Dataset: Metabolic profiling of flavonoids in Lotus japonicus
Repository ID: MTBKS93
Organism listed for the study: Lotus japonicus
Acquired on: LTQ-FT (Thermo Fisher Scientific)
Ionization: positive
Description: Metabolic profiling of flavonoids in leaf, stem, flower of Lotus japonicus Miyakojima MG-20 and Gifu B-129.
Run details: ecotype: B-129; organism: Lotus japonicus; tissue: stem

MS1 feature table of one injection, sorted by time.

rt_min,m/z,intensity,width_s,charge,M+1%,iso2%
8.23,235.1805,1.3e4,29,-,-,-
8.37,250.2092,8.2e3,45,-,-,-
8.37,284.9129,5.0e3,101,-,-,-
8.44,562.3336,1.1e4,61,-,-,-
8.51,271.1879,2.5e4,65,-,-,-
8.51,1123.7457,2.9e3,28,-,-,-
8.58,551.3405,4.1e3,52,-,-,-
8.65,294.2639,1.5e4,36,-,-,-
8.65,236.1127,6.8e3,72,-,-,-
8.65,559.8645,4.9e3,117,-,-,-
8.65,405.4546,4.4e3,73,-,-,-
8.71,271.1880,2.1e4,36,-,-,-
8.78,1148.7602,6.0e3,73,-,-,-
8.85,559.3626,6.8e3,85,-,-,-
8.85,829.8949,6.4e3,16,-,-,-
8.85,380.2246,4.1e3,109,-,-,-
8.91,249.2059,3.6e4,24,1,22,-
8.91,266.2326,3.0e4,129,-,-,-
8.98,562.8373,1.2e4,69,-,-,-
9.11,1142.6104,6.5e3,32,-,-,-
9.11,811.3949,6.2e3,124,-,-,-
9.11,609.2584,2.6e3,37,-,-,-
9.18,287.1619,2.0e4,81,1,25,-
9.18,304.6408,1.2e4,45,-,-,-
9.18,360.1502,1.0e4,60,-,-,-
9.18,391.2843,9.4e3,64,-,-,-
9.18,1119.6835,8.0e3,60,-,-,-
9.18,379.8817,6.8e3,137,3,86,-
9.18,405.4545,3.7e3,36,-,-,-
9.18,284.9159,3.4e3,33,-,-,-
9.25,569.8190,1.2e4,51,-,-,-
9.25,570.8299,1.1e4,152,-,-,-
9.25,540.6124,7.1e3,20,-,-,-
9.25,379.8901,5.6e3,63,-,-,-
9.25,267.2360,4.5e3,83,-,-,-
9.25,374.8991,4.0e3,104,-,-,-
9.32,562.3335,1.1e4,56,-,-,-
9.39,271.1879,2.1e4,29,-,-,-
9.39,245.1151,3.6e3,24,-,-,-
9.52,1121.7329,4.1e3,20,-,-,-
